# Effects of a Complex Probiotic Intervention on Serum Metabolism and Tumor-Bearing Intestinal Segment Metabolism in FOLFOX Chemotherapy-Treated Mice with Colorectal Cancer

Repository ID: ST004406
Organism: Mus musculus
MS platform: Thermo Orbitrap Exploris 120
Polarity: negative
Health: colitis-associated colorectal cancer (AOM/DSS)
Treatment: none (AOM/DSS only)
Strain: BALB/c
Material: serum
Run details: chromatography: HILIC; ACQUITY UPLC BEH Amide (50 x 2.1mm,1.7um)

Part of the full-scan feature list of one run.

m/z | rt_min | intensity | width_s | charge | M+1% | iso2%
984.005 | 1.53 | 1.7e5 | 29 | - | - | -
1091.267 | 1.53 | 1.7e5 | 19 | 2 | 98 | -
220.031 | 1.53 | 1.6e5 | 5 | - | - | -
908.008 | 1.53 | 1.4e5 | 5 | - | - | -
1066.261 | 1.53 | 1.4e5 | 27 | - | - | -
1183.522 | 1.53 | 1.3e5 | 9 | 2 | 129 | -
821.000 | 1.53 | 1.0e5 | 8 | - | - | -
800.670 | 1.54 | 2.5e5 | 31 | - | - | -
1105.514 | 1.54 | 2.4e5 | 29 | 2 | 94 | -
786.331 | 1.54 | 1.8e5 | 23 | - | - | -
861.659 | 1.54 | 1.6e5 | 11 | - | - | -
1050.347 | 1.54 | 1.6e5 | 29 | - | - | -
947.336 | 1.54 | 1.4e5 | 5 | - | - | -
1014.345 | 1.54 | 1.2e5 | 15 | - | - | -
1117.768 | 1.54 | 1.2e5 | 5 | - | - | -
1147.763 | 1.54 | 1.1e5 | 10 | - | - | -
874.666 | 1.56 | 4.9e5 | 15 | - | - | -
929.261 | 1.56 | 2.4e5 | 24 | 2 | 96 | -
932.755 | 1.56 | 2.3e5 | 29 | 1 | 68 | -
1076.516 | 1.56 | 2.1e5 | 21 | - | - | -
917.009 | 1.56 | 2.1e5 | 30 | 2 | 122 | -
1145.764 | 1.56 | 2.1e5 | 15 | - | - | -
946.752 | 1.56 | 2.1e5 | 31 | - | - | -
1103.517 | 1.56 | 2.0e5 | 25 | - | - | -
852.652 | 1.56 | 1.4e5 | 9 | - | - | -
902.259 | 1.56 | 1.4e5 | 3 | - | - | -
1107.513 | 1.56 | 1.3e5 | 13 | - | - | -
1066.012 | 1.56 | 1.2e5 | 6 | - | - | -
1160.514 | 1.56 | 1.2e5 | 20 | - | - | -
164.057 | 1.56 | 1.1e5 | 3 | - | - | -
93.511 | 1.56 | 9.5e4 | 5 | - | - | -
103.040 | 1.56 | 8.9e4 | 3 | - | - | -
976.015 | 1.56 | 8.2e4 | 5 | - | - | -
982.007 | 1.57 | 4.5e5 | 31 | - | - | -
947.503 | 1.57 | 3.6e5 | 29 | - | - | -
944.258 | 1.57 | 3.1e5 | 29 | - | - | -
797.649 | 1.57 | 2.5e5 | 13 | - | - | -
835.507 | 1.57 | 2.3e5 | 30 | - | - | -
927.673 | 1.57 | 2.0e5 | 30 | - | - | -
1036.340 | 1.57 | 1.9e5 | 29 | - | - | -
